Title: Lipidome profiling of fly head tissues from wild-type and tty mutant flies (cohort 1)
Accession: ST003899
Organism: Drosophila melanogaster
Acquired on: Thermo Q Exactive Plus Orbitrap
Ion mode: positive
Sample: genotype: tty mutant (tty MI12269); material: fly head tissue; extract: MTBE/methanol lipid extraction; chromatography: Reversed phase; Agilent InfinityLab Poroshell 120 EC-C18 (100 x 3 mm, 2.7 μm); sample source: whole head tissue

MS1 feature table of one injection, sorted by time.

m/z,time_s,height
712.624,886,5.7e4
642.604,886,5.5e4
564.499,886,5.5e4
737.649,886,5.4e4
754.656,887,5.4e5
1055.299,887,1.3e5
984.800,887,6.7e4
584.635,888,1.2e5
818.687,888,1.0e5
395.425,888,6.4e4
341.305,888,1.9e5
1056.297,888,1.2e5
878.746,888,8.8e4
570.619,888,5.1e4
1054.298,889,1.5e5
810.719,889,1.4e5
712.646,889,8.2e4
612.629,889,8.0e4
853.733,889,5.9e4
645.544,889,5.8e4
623.561,889,5.1e4
668.656,889,6.3e4
598.650,890,3.1e5
648.641,890,2.1e5
704.583,890,1.1e5
613.462,890,1.1e5
805.675,890,1.0e5
852.730,890,9.6e4
581.551,890,7.9e4
624.630,890,7.3e4
449.472,890,6.9e4
702.568,890,6.7e4
923.775,890,6.4e4
724.609,891,2.7e5
724.646,891,2.7e5
762.638,891,2.4e5
315.123,891,2.1e5
750.625,891,2.1e5
628.588,891,1.7e5
824.698,891,1.4e5
826.714,891,1.3e5
549.561,891,1.0e5
659.523,891,1.0e5
1057.296,891,7.8e4
522.431,891,7.5e4
596.635,891,7.4e4
563.577,891,7.2e4
756.662,891,6.8e4
495.441,891,6.4e4
566.587,891,6.4e4
598.577,891,6.1e4
444.405,891,6.0e4
420.296,891,5.8e4
1128.317,891,6.1e4
762.660,892,5.5e4
788.654,892,9.5e4
477.503,892,8.9e4
654.603,893,3.7e5
922.771,893,8.6e4
1130.316,893,6.9e4
948.788,893,5.7e4
666.604,893,2.1e5
800.699,893,1.8e5
580.603,893,1.0e5
359.316,893,9.4e4
720.578,893,5.4e4
712.682,893,5.2e4
624.593,894,1.9e5
614.563,894,6.0e4
755.461,894,1.7e5
594.619,894,8.4e4
705.586,894,6.1e4
804.649,894,6.1e4
738.661,895,2.9e5
548.540,895,2.6e5
655.607,895,1.7e5
830.687,895,7.5e4
679.431,895,6.9e4
1129.317,895,6.9e4
544.494,895,5.8e4
637.384,895,5.6e4
728.582,896,5.6e4
768.672,897,3.7e5
794.687,897,3.1e5
820.703,897,2.6e5
738.625,897,2.3e5
684.615,897,2.0e5
812.698,897,1.6e5
719.602,897,1.5e5
727.664,897,1.2e5
673.538,897,7.6e4
496.546,897,5.8e4
421.441,897,5.3e4
393.315,898,1.3e5
661.540,898,9.8e4
948.823,898,8.4e4
365.320,898,7.5e4
426.345,898,7.4e4
710.608,898,6.9e4
777.680,898,6.1e4
902.745,898,5.9e4
1164.703,898,5.2e4
928.761,899,7.0e4
714.567,899,5.8e4
949.826,900,6.9e4
659.592,901,6.7e4
583.566,901,5.0e4
782.688,902,5.2e5
524.577,902,2.7e5
795.691,902,1.5e5
746.593,902,1.2e5
510.561,902,9.6e4
444.405,902,6.3e4
536.958,902,5.6e4
710.630,902,4.1e5
832.703,902,3.5e5
607.566,902,3.4e5
726.661,902,2.5e5
425.342,902,1.9e5
668.619,902,1.8e5
905.764,902,1.4e5
838.535,902,1.3e5
839.754,902,1.2e5
756.673,902,1.0e5
699.553,902,9.0e4
363.228,902,7.9e4
924.787,902,6.9e4
392.264,902,6.6e4
852.766,902,6.1e4
752.640,903,4.7e5
698.631,903,9.7e4
846.718,903,8.3e4
643.607,903,3.4e5
858.718,903,2.2e5
640.697,903,2.1e5
505.535,903,9.7e4
699.634,903,7.3e4
691.565,903,7.3e4
879.748,903,6.7e4
521.457,903,5.2e4
612.666,903,5.1e4
753.680,904,3.1e5
740.677,904,3.0e5
687.554,904,2.9e5
904.761,904,1.9e5
626.681,904,1.0e5
722.619,904,9.9e4
784.692,904,8.8e4
722.595,904,8.3e4
881.763,904,7.6e4
860.676,904,6.2e4
449.912,904,5.3e4
797.786,906,1.2e5
805.674,906,1.1e5
768.697,906,1.0e5
770.688,906,8.4e4
749.612,906,7.7e4
591.608,906,5.7e4
847.722,906,5.4e4
778.656,906,3.0e5
733.617,906,2.9e5
906.776,906,1.9e5
880.761,906,1.1e5
654.677,906,8.3e4
696.687,906,7.9e4
730.597,906,7.7e4
423.456,906,6.9e4
819.626,906,6.5e4
609.583,906,6.5e4
577.592,906,6.4e4
675.554,906,6.1e4
379.336,906,6.1e4
694.634,906,5.7e4
376.342,907,5.8e4
732.614,908,5.5e5
713.569,908,3.7e5
822.718,908,3.1e5
724.646,908,3.0e5
794.714,908,1.2e5
930.776,908,1.2e5
859.524,908,1.0e5
616.566,908,9.0e4
519.550,908,9.0e4
440.483,908,8.6e4
507.424,908,7.1e4
748.717,908,6.4e4
652.624,908,5.4e4
804.671,909,2.2e5
774.625,909,1.7e5
748.609,909,1.5e5
812.659,909,1.4e5
797.706,909,1.3e5
932.792,909,1.2e5
702.572,909,1.2e5
450.333,909,1.0e5
622.649,909,9.4e4
431.262,909,8.2e4
576.571,909,7.5e4
384.295,909,7.1e4
879.784,909,6.0e4
758.629,910,1.3e5
572.525,910,7.6e4
746.629,910,5.0e5
478.389,910,2.8e5
762.659,910,2.8e5
796.703,910,2.7e5
727.566,910,2.6e5
701.569,910,2.3e5
774.733,910,2.3e5
823.722,910,1.9e5
746.599,910,1.8e5
699.596,910,1.4e5
867.784,910,1.2e5
466.498,910,1.0e5
491.519,910,9.4e4
838.677,910,9.4e4
740.588,910,8.5e4
356.279,910,8.0e4
931.779,910,7.7e4
402.228,910,7.0e4
957.608,910,6.5e4
725.569,910,5.6e4
741.680,911,1.9e5
636.666,911,8.1e4
742.656,911,7.5e4
976.854,911,7.4e4
714.624,911,7.3e4
877.805,911,5.6e4
706.744,911,5.2e4
416.243,911,6.6e4
608.634,911,5.8e4
882.776,912,7.0e4
382.316,912,6.6e4
904.796,912,5.2e4
804.707,913,3.8e5
747.633,913,2.3e5
887.752,913,1.6e5
739.585,913,1.4e5
589.948,913,1.2e5
772.645,913,8.5e4
784.703,913,8.3e4
564.989,913,7.7e4
943.601,913,7.5e4
451.378,913,6.3e4
670.635,913,6.1e4
742.682,913,6.1e4
660.593,913,5.6e4
810.719,913,4.1e5
434.311,913,2.7e5
876.801,913,1.0e5
647.459,913,7.8e4
501.375,913,7.7e4
728.588,913,7.3e4
400.254,913,6.1e4
605.624,913,5.8e4
743.659,913,5.8e4
848.734,914,1.8e5
440.381,914,1.8e5
816.707,914,7.0e4
705.544,914,7.0e4
942.597,914,6.5e4
818.723,916,4.5e5
716.588,916,4.5e5
458.420,916,2.9e5
726.662,916,2.4e5
908.792,916,2.4e5
866.781,916,1.6e5
727.584,916,1.4e5
907.779,916,1.4e5
548.467,916,1.3e5
754.657,916,1.3e5
611.597,916,1.1e5
534.886,916,9.7e4
800.749,916,7.7e4
919.815,916,6.1e4
880.796,916,5.3e4
439.378,916,5.5e5
780.672,916,4.3e5
750.650,916,3.1e5
838.740,916,2.5e5
506.420,916,2.4e5
727.665,916,2.2e5
714.641,916,2.0e5
825.817,916,1.7e5
797.732,916,1.2e5
934.807,916,1.1e5
534.452,916,1.1e5
773.648,916,7.1e4
845.742,916,6.6e4
366.264,916,6.4e4
680.692,916,6.2e4
593.587,916,6.1e4
757.702,916,5.7e4
326.254,916,5.1e4
466.397,917,1.4e5
403.232,917,8.5e4
454.397,917,6.7e4
831.727,917,5.5e4
646.011,917,5.1e4
918.812,917,1.1e5
724.717,917,8.2e4
912.765,917,7.9e4
435.315,917,7.6e4
352.306,917,7.3e4
598.939,917,7.0e4
625.969,917,6.8e4
438.379,917,6.1e4
622.975,917,6.0e4
310.222,917,5.3e4
378.358,917,5.3e4
751.627,917,5.2e4
886.749,918,2.4e5
668.728,918,1.0e5
363.228,918,1.0e5
731.559,918,8.9e4
800.640,918,8.4e4
753.600,918,8.3e4
531.889,918,8.2e4
906.812,918,7.4e4
878.817,918,7.3e4
693.584,918,6.1e4
361.184,918,5.2e4
465.394,918,4.6e5
566.623,918,2.9e5
892.797,918,2.8e5
682.744,918,1.6e5
375.304,918,1.1e5
830.723,918,1.0e5
844.738,918,9.6e4
920.827,918,9.4e4
552.608,918,9.3e4
874.749,918,8.2e4
799.721,918,8.0e4
777.752,918,7.5e4
1059.663,919,4.0e5
1058.660,919,3.6e5
840.692,919,3.1e5
776.640,919,2.9e5
703.585,919,2.0e5
867.710,919,1.1e5
612.181,919,6.9e4
734.570,919,6.5e4
504.931,919,5.7e4
824.734,919,2.8e5
453.394,919,1.6e5
727.628,919,1.3e5
595.941,919,8.6e4
827.716,919,7.2e4
935.810,919,6.3e4
310.230,919,5.8e4
802.655,920,9.1e4
536.166,920,5.5e4
547.581,920,5.5e4
740.639,920,1.4e5
798.718,920,1.3e5
810.682,920,5.9e4
802.764,921,2.9e5
866.707,921,2.5e5
491.409,921,2.0e5
730.603,921,1.4e5
903.885,921,1.4e5
757.574,921,1.1e5
853.848,921,7.0e4
946.843,921,6.7e4
821.705,921,6.1e4
693.602,921,6.0e4
1061.670,921,6.0e4
654.000,921,5.6e4
895.815,921,5.4e4
361.184,921,5.4e4
852.758,921,5.4e4
940.781,921,5.1e4
776.749,922,9.2e4
644.598,922,1.7e5
803.658,922,6.5e4
451.487,922,6.1e4
354.285,923,5.9e4
448.350,923,5.5e4
740.676,924,5.7e5
888.765,925,5.2e5
767.616,925,3.7e5
850.749,925,3.5e5
729.600,925,3.4e5
755.617,925,2.1e5
801.679,925,2.0e5
479.409,925,1.6e5
689.558,925,1.3e5
892.723,925,1.2e5
910.806,925,1.2e5
812.676,925,9.7e4
915.783,925,9.1e4
645.602,925,8.0e4
854.707,925,7.3e4
713.249,925,6.7e4
520.545,925,5.1e4
742.655,925,8.3e4
784.702,925,6.3e4
600.557,925,5.4e4
768.635,927,6.3e4
800.675,927,3.4e5
